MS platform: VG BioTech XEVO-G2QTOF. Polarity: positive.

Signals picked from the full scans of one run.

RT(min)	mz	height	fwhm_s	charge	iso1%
9.89	141.980	1.7e2	187	-	-
9.89	185.017	1.7e2	249	-	-
9.89	512.253	1.2e2	342	-	-
9.89	273.161	5.9e1	311	-	-
10.41	1165.424	4.5e2	187	-	-
10.41	111.522	2.9e2	124	-	-
10.41	651.194	2.4e2	404	-	-
10.41	442.175	1.4e2	311	-	-
10.41	217.997	1.3e2	342	-	-
10.41	124.040	1.2e2	187	-	-
10.41	562.305	9.7e1	249	-	-
10.92	199.985	4.8e2	218	-	-
10.92	158.958	2.8e2	218	-	-
10.92	1133.473	2.8e2	218	-	-
10.92	282.214	2.0e2	311	-	-
10.92	503.125	1.9e2	156	-	-
10.92	129.051	1.0e2	280	-	-
10.92	521.244	8.6e1	280	-	-
10.92	1170.443	8.4e1	218	-	-
11.44	147.927	3.0e2	218	-	-
11.44	555.761	1.3e2	467	-	-
11.44	930.443	9.2e1	373	-	-
11.96	163.987	8.7e2	124	-	-
11.96	149.929	3.0e2	249	-	-
11.96	223.983	2.5e2	467	-	-
11.96	502.123	8.3e1	156	-	-
12.48	130.005	4.3e2	187	-	-
12.48	153.009	1.7e2	311	-	-
